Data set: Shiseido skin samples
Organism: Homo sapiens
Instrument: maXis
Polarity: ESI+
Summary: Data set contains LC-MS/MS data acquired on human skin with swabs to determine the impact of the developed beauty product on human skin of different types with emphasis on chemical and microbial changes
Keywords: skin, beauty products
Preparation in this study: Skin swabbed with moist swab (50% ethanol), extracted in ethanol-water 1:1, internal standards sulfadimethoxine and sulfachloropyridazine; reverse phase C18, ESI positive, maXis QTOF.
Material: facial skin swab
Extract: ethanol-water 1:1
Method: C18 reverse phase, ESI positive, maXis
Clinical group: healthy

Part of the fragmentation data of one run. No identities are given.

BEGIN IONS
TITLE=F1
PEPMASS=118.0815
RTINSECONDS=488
118.0846 100
118.1196 12
END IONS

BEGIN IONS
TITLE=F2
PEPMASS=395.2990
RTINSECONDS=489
379.3145 100
191.0792 98
393.2860 95
378.3126 87
393.1925 83
211.1242 73
282.8365 72
END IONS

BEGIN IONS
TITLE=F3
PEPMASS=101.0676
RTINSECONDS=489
101.0695 100
96.5942 7
END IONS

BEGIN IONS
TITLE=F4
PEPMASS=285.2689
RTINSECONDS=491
87.0430 100
89.0590 97
210.8872 82
126.0965 82
140.0432 82
145.0200 78
95.0842 76
230.0963 67
117.0910 61
221.8704 56
243.8995 52
233.8929 33
END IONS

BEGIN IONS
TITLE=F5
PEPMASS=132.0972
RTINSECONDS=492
132.0986 100
116.9716 58
86.0973 55
118.9679 50
END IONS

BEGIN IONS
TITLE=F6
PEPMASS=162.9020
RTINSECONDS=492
135.9912 100
155.9651 32
END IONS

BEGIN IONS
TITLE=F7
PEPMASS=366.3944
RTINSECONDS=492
364.3975 100
263.8626 57
184.8901 54
126.0608 17
END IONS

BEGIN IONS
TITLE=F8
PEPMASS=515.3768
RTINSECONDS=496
371.2804 100
372.2768 88
111.1189 25
372.2400 24
197.1578 21
226.8791 21
302.9722 21
497.3802 18
180.9147 16
468.8438 16
246.9955 16
99.1147 14
378.8170 14
512.4718 14
480.8093 14
375.9401 13
112.9259 13
494.3880 12
466.8846 12
342.0139 12
446.8052 10
515.3828 10
439.3325 10
371.6564 9
370.2223 7
371.4578 7
413.2806 7
429.3217 4
END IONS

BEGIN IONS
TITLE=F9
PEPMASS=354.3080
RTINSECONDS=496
331.2926 100
332.3018 55
125.1283 51
330.8165 46
95.0173 42
184.8932 32
135.0888 29
349.3161 28
285.2565 25
331.9355 15
132.0891 13
END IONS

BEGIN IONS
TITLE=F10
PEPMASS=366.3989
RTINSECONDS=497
80.9455 100
209.1167 76
290.9704 40
159.0302 19
279.3123 18
END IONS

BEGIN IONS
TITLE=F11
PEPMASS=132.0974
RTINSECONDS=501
86.0943 100
100.0086 34
110.0158 28
111.0229 27
118.9578 16
END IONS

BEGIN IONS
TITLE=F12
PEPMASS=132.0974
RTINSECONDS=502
86.1017 100
110.0193 58
END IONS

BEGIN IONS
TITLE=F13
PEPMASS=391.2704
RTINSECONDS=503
149.0223 100
167.0316 60
113.1330 17
121.0262 9
167.0782 6
208.0546 5
184.8884 5
279.1591 5
263.1542 5
371.8017 4
280.1520 4
389.2528 4
END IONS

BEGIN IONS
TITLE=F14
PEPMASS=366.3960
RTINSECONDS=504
90.9774 100
184.8891 99
231.1103 77
303.9652 71
323.2727 65
171.1716 63
364.4023 56
298.8804 55
95.9260 32
291.2455 20
235.9308 18
272.1168 18
305.8143 18
END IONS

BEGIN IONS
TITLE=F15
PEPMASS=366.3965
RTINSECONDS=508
276.8786 100
235.8809 95
322.8110 85
320.8687 35
338.2265 34
END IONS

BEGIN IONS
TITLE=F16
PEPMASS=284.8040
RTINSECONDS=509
233.9004 100
230.8598 97
201.1110 86
262.8889 80
137.0642 74
216.9218 60
283.2177 60
284.8057 44
266.8905 41
271.9381 19
END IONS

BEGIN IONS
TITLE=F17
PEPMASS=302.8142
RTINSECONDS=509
301.1600 100
137.1332 45
279.9179 36
116.9669 33
233.8961 30
243.8834 22
284.8072 21
261.9329 20
301.3055 19
END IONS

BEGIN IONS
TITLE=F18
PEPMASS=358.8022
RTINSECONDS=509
190.9020 100
226.2179 44
308.9258 44
342.8158 40
228.0740 39
324.7985 29
315.1744 28
190.9802 26
105.0309 11
152.8915 5
END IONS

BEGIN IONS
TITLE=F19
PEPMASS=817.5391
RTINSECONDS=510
815.5926 100
561.3662 45
190.9029 29
814.6475 22
590.8376 19
554.2198 19
124.0843 19
175.1262 19
492.4078 18
223.1238 18
360.2735 18
227.2054 17
244.2055 17
814.5349 17
767.4343 16
327.6952 16
448.7763 16
300.7851 15
324.0043 15
612.0328 15
224.8623 14
561.4233 14
780.4567 14
484.6690 14
798.6340 13
251.0294 13
452.7432 13
424.7122 13
END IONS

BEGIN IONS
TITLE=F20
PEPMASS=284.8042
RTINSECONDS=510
279.9073 100
230.8588 67
258.1091 59
283.1230 55
245.1827 45
283.2191 44
249.2774 14
END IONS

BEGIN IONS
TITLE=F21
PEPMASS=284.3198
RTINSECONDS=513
261.9139 100
216.9188 92
187.1698 89
144.0591 85
80.9465 71
204.0872 57
END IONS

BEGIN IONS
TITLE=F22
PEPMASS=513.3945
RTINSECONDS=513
190.9075 100
382.7397 82
204.0652 67
493.4146 50
510.3292 41
380.7354 40
371.7716 37
469.3586 33
507.2935 30
88.0607 12
180.9154 12
END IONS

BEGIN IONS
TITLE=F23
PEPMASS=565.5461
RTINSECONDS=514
310.3118 100
282.2767 94
311.3110 34
299.3060 20
281.2908 18
153.0604 12
309.3192 12
80.9457 11
300.3167 9
400.7553 8
327.3385 7
546.4163 7
558.2937 5
END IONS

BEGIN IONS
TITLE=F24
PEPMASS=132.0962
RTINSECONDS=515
86.0990 100
97.0055 86
114.9544 17
97.8652 12
END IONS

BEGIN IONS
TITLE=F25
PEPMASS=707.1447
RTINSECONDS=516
287.0052 100
372.1021 78
373.1138 69
171.0874 63
688.5719 61
288.0059 61
667.9515 59
356.0775 57
445.1278 56
447.1141 56
432.0875 54
705.2716 53
608.7320 53
371.0977 52
363.0224 48
215.1607 42
341.0201 41
490.0114 41
224.0653 40
299.0624 39
615.4191 38
282.0457 37
223.0577 37
285.0157 36
343.0134 35
705.1916 33
203.2211 31
361.0319 31
END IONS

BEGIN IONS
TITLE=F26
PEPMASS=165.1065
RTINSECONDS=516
123.0839 100
95.0353 36
END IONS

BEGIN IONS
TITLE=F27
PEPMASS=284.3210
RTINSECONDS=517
109.0999 100
158.9651 89
211.8806 81
215.8974 81
240.9113 76
265.2425 71
263.8718 67
261.8911 66
135.0997 65
238.8836 59
279.9106 56
279.9338 56
152.1501 50
114.1090 16
259.8921 16
END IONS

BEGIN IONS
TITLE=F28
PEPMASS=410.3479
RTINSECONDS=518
130.0486 100
131.0560 10
184.0465 8
393.1394 6
176.0768 6
259.9059 5
107.9644 5
148.0544 5
193.1365 5
123.0770 4
393.8268 4
240.8870 4
END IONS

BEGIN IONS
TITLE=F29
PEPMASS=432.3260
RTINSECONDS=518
298.2708 100
385.7386 87
413.8653 78
259.8116 72
130.0567 62
326.7828 56
282.8831 55
END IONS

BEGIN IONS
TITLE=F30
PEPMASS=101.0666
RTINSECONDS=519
101.0702 100
98.0078 19
END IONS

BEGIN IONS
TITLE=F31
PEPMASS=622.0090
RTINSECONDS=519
558.0255 100
177.1096 91
177.0116 89
331.9478 87
117.0906 82
453.2003 79
313.0819 78
539.9967 78
191.8988 76
178.8961 75
228.9060 74
496.0164 70
556.7540 70
208.9104 69
188.9051 66
349.9658 63
497.9880 62
409.7368 61
269.9376 58
247.9222 57
311.9378 57
540.0462 53
509.7765 52
288.9273 50
208.9559 45
362.8433 45
287.9422 43
540.9608 43
END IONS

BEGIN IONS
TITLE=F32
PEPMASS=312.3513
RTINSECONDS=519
310.3486 100
255.1339 89
310.1762 76
273.0820 68
185.9570 65
266.2799 61
230.0926 60
310.2457 57
126.9853 52
END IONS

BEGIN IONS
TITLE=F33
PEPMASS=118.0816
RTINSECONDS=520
118.0878 100
117.1446 19
END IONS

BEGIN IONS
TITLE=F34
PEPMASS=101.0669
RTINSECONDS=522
101.0692 100
100.5073 16
101.1127 11
100.0770 9
END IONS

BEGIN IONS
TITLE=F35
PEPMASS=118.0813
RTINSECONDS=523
74.9351 100
79.3600 30
END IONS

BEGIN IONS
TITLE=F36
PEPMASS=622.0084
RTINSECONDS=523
540.0060 100
241.9538 65
284.8198 51
331.9478 51
598.0336 46
435.9789 42
181.9859 42
248.9149 40
184.8898 38
227.1948 38
475.9888 35
158.1215 34
558.0041 33
455.9924 33
247.9276 31
351.9541 31
452.7230 31
132.0982 30
294.1053 30
393.9702 29
523.2863 27
279.1612 27
447.7101 26
404.7257 25
415.1913 25
415.9662 25
302.8123 23
398.0449 23
END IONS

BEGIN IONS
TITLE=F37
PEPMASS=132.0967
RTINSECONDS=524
86.0957 100
100.5139 91
99.5178 65
108.5157 65
116.9743 59
109.6269 31
END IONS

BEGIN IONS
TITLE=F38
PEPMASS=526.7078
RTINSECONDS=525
190.8987 100
162.9089 64
477.8812 52
364.8166 45
240.8466 43
346.8922 42
398.3824 40
346.7813 34
499.3214 31
506.1065 31
383.8075 19
319.1784 12
227.9319 10
END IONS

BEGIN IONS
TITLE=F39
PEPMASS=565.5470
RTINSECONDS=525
310.3103 100
282.2780 99
327.3333 21
299.3024 19
281.2914 19
311.3105 18
283.2861 13
309.3210 12
327.3816 8
427.2361 6
328.3410 6
342.7645 6
337.1720 6
563.4224 5
231.0862 5
281.9245 5
247.9716 4
284.8162 4
195.1186 4
268.8222 4
521.9395 4
511.4095 4
328.2057 4
414.3105 4
539.6875 4
398.7541 4
517.2724 4
327.9937 3
END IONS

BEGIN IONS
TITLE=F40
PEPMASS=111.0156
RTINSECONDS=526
99.5079 100
END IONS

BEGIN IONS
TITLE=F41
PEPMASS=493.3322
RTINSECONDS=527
353.2111 100
475.3990 91
328.2641 84
326.8899 71
327.9529 70
324.1544 65
327.2584 62
268.2723 51
356.1945 42
474.2253 32
193.1170 29
229.2055 18
138.8481 15
169.1141 15
307.9133 15
END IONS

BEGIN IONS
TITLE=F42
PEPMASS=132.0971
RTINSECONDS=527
132.1003 100
86.0974 63
101.0132 35
93.0468 27
114.0546 25
112.0162 23
END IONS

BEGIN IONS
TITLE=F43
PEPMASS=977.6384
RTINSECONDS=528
302.8224 100
811.1213 100
291.1490 90
822.3320 79
465.8763 73
544.8996 73
959.9740 68
973.8064 67
340.1392 66
846.4860 65
386.2682 57
478.8277 56
587.5361 54
883.0650 54
855.3860 53
969.8599 52
942.7714 51
644.5756 50
175.1346 50
973.7657 50
227.1994 47
553.4264 45
922.5483 45
917.5466 44
972.7518 42
453.7262 41
877.0232 41
733.4667 40
END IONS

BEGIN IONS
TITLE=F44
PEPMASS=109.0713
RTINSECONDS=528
99.5108 100
END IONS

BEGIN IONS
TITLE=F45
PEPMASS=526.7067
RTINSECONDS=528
190.9011 100
503.4138 29
446.7355 23
368.7707 22
210.9723 21
205.0414 19
256.8996 19
359.2603 19
386.9605 18
240.9640 17
479.7303 15
208.9174 14
358.8161 13
358.8559 12
152.0052 5
326.8851 5
389.8987 5
END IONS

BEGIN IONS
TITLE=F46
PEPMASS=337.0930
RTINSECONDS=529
335.2164 100
210.0845 61
288.8600 55
224.1374 48
300.8823 46
273.8000 24
273.3426 23
228.8297 13
END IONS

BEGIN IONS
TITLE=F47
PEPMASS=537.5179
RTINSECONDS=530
282.2773 100
281.2953 36
477.2945 15
299.2989 14
191.1336 14
515.9931 13
499.2782 12
283.2801 12
300.3028 12
494.9832 10
281.3518 9
284.2838 9
422.2501 9
273.7252 8
304.7167 8
281.0652 8
158.9626 7
253.8008 7
303.0732 7
365.1656 7
240.8882 6
366.1703 5
500.2663 5
END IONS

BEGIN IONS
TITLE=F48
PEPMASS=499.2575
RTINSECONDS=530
284.8134 100
370.8332 62
184.8916 59
282.8172 45
285.8132 39
288.1224 37
397.3362 32
455.3043 30
365.9542 28
491.1560 18
365.1688 9
194.9640 8
END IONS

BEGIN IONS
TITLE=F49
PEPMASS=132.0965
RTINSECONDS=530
115.9616 100
100.5724 83
86.1037 30
100.6164 22
END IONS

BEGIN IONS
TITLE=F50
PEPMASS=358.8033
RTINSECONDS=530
190.8996 100
89.0599 71
215.0447 47
80.9496 41
357.1898 37
222.1100 37
323.8198 37
209.1486 36
311.8854 34
113.0703 31
191.8998 31
256.8142 31
208.9125 27
357.2244 26
235.8967 21
262.8710 12
193.0822 5
END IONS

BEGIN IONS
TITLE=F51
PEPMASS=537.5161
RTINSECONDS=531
282.2789 100
283.2805 22
281.2955 19
299.3074 11
93.0712 4
104.0185 4
369.8835 4
167.1057 4
310.3011 4
499.2832 4
300.3061 3
END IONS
